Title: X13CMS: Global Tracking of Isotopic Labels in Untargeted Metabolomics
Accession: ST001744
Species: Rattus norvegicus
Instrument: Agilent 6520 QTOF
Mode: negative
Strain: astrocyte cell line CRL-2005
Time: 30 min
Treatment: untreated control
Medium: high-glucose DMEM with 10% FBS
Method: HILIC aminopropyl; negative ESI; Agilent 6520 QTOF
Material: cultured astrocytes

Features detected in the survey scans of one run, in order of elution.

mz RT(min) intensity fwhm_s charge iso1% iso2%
965.392 20.48 2.5e3 11 - - -
647.601 20.50 3.5e3 21 - - -
847.477 20.50 2.6e3 41 - - -
788.564 20.51 5.3e3 8 - - -
646.588 20.51 4.2e3 11 - - -
910.397 20.53 3.2e3 14 - - -
881.406 20.53 3.2e3 10 - - -
967.369 20.53 3.0e3 22 - - -
969.330 20.53 2.3e3 18 - - -
733.541 20.54 4.8e3 56 - - -
376.889 20.54 3.8e3 12 - - -
677.578 20.54 2.8e3 14 - - -
734.541 20.56 3.9e3 8 - - -
966.370 20.56 2.9e3 14 - - -
701.596 20.56 2.4e3 16 - - -
850.449 20.57 3.9e3 16 1 81 -
880.456 20.57 3.2e3 22 - - -
186.037 20.59 5.7e3 73 - - -
735.464 20.59 4.1e3 19 - - -
1082.342 20.59 2.8e3 30 - - -
965.378 20.59 2.6e3 34 - - -
790.453 20.61 6.5e3 10 - - -
968.309 20.61 3.7e3 75 - - -
250.833 20.61 2.6e3 66 - - -
706.486 20.64 3.9e3 83 - - -
786.571 20.64 3.8e3 16 - - -
709.479 20.64 3.0e3 77 1 64 -
853.387 20.64 2.9e3 8 - - -
672.587 20.64 2.9e3 7 - - -
156.966 20.64 2.6e3 66 - - -
911.369 20.64 2.3e3 16 - - -
737.460 20.65 4.3e3 83 - - -
914.332 20.65 2.5e3 68 - - -
791.469 20.67 6.0e3 81 - - -
822.448 20.67 3.0e3 9 - - -
937.402 20.67 2.2e3 33 - - -
676.505 20.68 6.9e3 28 1 68 -
701.581 20.68 2.4e3 10 - - -
855.377 20.68 2.2e3 68 - - -
732.576 20.70 3.5e3 9 - - -
1030.250 20.70 3.0e3 83 - - -
972.290 20.71 3.8e3 85 1 46 -
882.366 20.71 3.6e3 68 1 88 -
823.415 20.71 3.3e3 27 - - -
853.398 20.71 2.5e3 9 - - -
736.462 20.73 7.3e3 83 - - -
616.550 20.73 5.7e3 90 - - -
910.370 20.73 3.3e3 8 - - -
850.433 20.73 3.3e3 16 - - -
707.484 20.75 4.3e3 81 - - -
705.560 20.75 2.9e3 24 - - -
846.528 20.75 2.2e3 7 - - -
647.527 20.76 5.7e3 39 - - -
646.601 20.76 3.7e3 34 - - -
675.564 20.76 3.1e3 5 - - -
821.464 20.76 3.1e3 15 - - -
885.359 20.76 2.2e3 50 - - -
650.521 20.78 5.4e3 83 1 65 -
592.562 20.78 4.4e3 82 1 60 -
705.484 20.78 3.4e3 24 - - -
763.444 20.78 2.5e3 71 - - -
132.919 20.78 2.3e3 89 - - -
852.385 20.79 4.3e3 65 - - -
646.529 20.79 3.7e3 41 - - -
881.394 20.79 3.0e3 15 - - -
798.412 20.81 1.1e4 91 - - -
676.508 20.81 7.8e3 62 - - -
738.457 20.81 5.8e3 83 1 43 -
800.410 20.81 5.1e3 91 - - -
624.537 20.81 2.6e3 92 - - -
826.398 20.81 2.6e3 76 - - -
376.890 20.81 2.4e3 7 - - -
974.287 20.81 2.2e3 85 - - -
790.440 20.82 6.8e3 68 - - -
970.296 20.82 4.5e3 83 - - -
679.501 20.82 4.0e3 81 - - -
734.531 20.82 3.5e3 11 - - -
884.357 20.84 3.2e3 41 - - -
648.525 20.86 7.0e3 82 - - -
789.472 20.86 6.0e3 75 - - -
617.548 20.86 4.2e3 81 - - -
765.439 20.86 3.7e3 76 - - -
910.366 20.86 2.8e3 15 - - -
784.507 20.86 2.8e3 31 - - -
839.501 20.86 2.7e3 79 - - -
619.544 20.87 7.2e3 81 - - -
734.470 20.87 4.8e3 50 - - -
912.337 20.87 3.9e3 58 - - -
1028.256 20.89 3.7e3 80 - - -
825.400 20.89 3.1e3 78 - - -
678.502 20.90 8.9e3 85 - - -
793.450 20.90 5.6e3 82 - - -
795.429 20.90 5.5e3 83 - - -
853.388 20.90 2.6e3 8 - - -
566.579 20.92 6.0e3 92 - - -
767.435 20.92 2.9e3 73 - - -
788.586 20.92 2.6e3 14 - - -
971.297 20.92 2.5e3 55 - - -
797.420 20.93 3.2e3 81 - - -
824.403 20.95 3.6e3 71 - - -
